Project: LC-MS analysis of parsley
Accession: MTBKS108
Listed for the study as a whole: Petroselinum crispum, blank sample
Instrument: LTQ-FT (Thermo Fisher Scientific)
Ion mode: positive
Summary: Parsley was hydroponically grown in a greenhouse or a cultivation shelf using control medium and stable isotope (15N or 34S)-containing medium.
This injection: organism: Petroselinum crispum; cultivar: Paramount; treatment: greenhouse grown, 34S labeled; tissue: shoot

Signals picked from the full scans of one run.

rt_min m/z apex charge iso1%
13.17 667.229 1.2e5 1 32
13.20 360.150 1.2e6 1 11
13.30 522.203 2.1e5 - -
13.37 723.195 3.2e5 1 29
13.37 702.266 3.1e5 1 27
13.37 1044.383 1.2e5 1 44
13.40 593.192 1.3e5 1 21
13.59 385.134 3.9e5 1 14
13.59 193.071 2.8e5 1 7
13.59 193.070 2.0e5 1 9
13.65 242.087 2.0e5 1 11
13.75 263.016 7.4e5 1 7
13.78 242.087 3.5e5 1 6
13.78 272.087 1.4e5 1 12
13.92 256.081 7.0e5 1 10
13.92 249.037 2.6e5 - -
13.92 193.070 2.0e5 - -
13.92 228.108 1.9e5 - -
13.92 193.070 1.5e5 - -
13.96 522.202 3.9e5 1 18
13.96 543.132 2.0e5 1 17
13.96 385.134 1.5e5 1 20
13.99 316.160 3.0e5 - -
13.99 337.089 2.1e5 - -
13.99 193.071 2.1e5 - -
13.99 299.133 1.9e5 - -
13.99 624.234 1.5e5 - -
14.01 328.160 4.7e5 1 13
14.01 607.208 3.7e5 - -
14.01 597.260 2.9e5 1 28
14.01 664.116 1.6e5 1 27
14.04 416.212 8.5e5 1 18
14.04 384.150 4.3e5 1 13
14.04 342.139 3.4e5 1 11
14.04 332.134 3.4e5 1 13
14.04 608.212 3.0e5 1 22
14.04 456.171 2.5e5 1 18
14.04 606.217 1.4e5 1 30
14.04 724.286 1.4e5 1 29
14.04 440.176 1.3e5 - -
14.04 428.212 1.3e5 - -
14.06 310.087 1.4e6 1 10
14.06 308.091 6.7e5 1 10
14.06 326.144 4.3e5 1 13
14.06 354.175 3.9e5 1 14
14.06 414.197 3.4e5 1 21
14.06 386.202 3.2e5 1 11
14.06 263.087 1.8e5 1 9
14.06 530.171 1.5e5 1 24
14.06 606.197 1.3e5 - -
14.06 648.171 1.2e5 - -
14.53 222.061 1.7e5 1 6
14.53 237.060 1.5e5 - -
14.53 242.990 1.3e5 1 8
14.56 585.105 1.4e5 1 21
14.59 564.176 1.4e5 1 20
14.83 381.079 1.6e5 - -
15.06 381.079 1.9e5 1 13
15.13 360.150 3.0e5 - -
20.67 310.086 8.8e5 1 8
20.67 308.091 3.8e5 1 10
20.67 664.116 1.3e5 1 24
25.02 420.186 1.8e5 1 21
27.11 540.122 2.1e5 1 15
27.18 394.170 1.3e5 1 15
28.01 300.165 3.1e5 1 10
28.05 328.196 1.4e5 - -
28.18 462.163 2.2e5 1 15
28.67 382.207 1.2e5 1 15
28.77 466.191 1.9e5 1 19
28.83 402.233 3.6e5 1 14
28.83 374.202 2.7e5 1 13
29.83 462.233 2.2e5 1 25
29.87 482.202 2.1e5 1 24
30.60 382.207 7.7e5 1 15
30.60 729.353 5.4e5 1 29
30.77 344.191 2.9e5 1 13
30.77 439.157 2.1e5 1 15
30.77 372.223 1.3e5 1 15
30.80 418.228 6.2e5 1 15
30.80 446.259 2.7e5 1 17
31.59 494.186 3.3e5 1 18
31.87 430.191 1.9e5 1 17
32.43 490.285 3.9e5 1 21
32.47 462.254 1.5e6 1 14
32.47 483.183 3.4e5 1 17
32.47 445.228 1.4e5 1 22
32.75 384.186 1.7e5 1 14
32.85 480.220 1.4e5 1 22
32.95 416.249 3.4e5 1 16
32.95 409.147 1.8e5 1 13
32.99 388.217 1.1e6 1 12
33.02 364.196 9.4e5 1 14
33.02 693.333 1.3e5 1 34
33.19 378.139 2.8e5 1 14
33.47 413.141 1.5e5 1 15
33.54 442.191 4.2e5 1 17
34.00 506.280 1.5e6 1 17
34.00 534.312 4.1e5 1 22
34.00 527.210 3.4e5 1 19
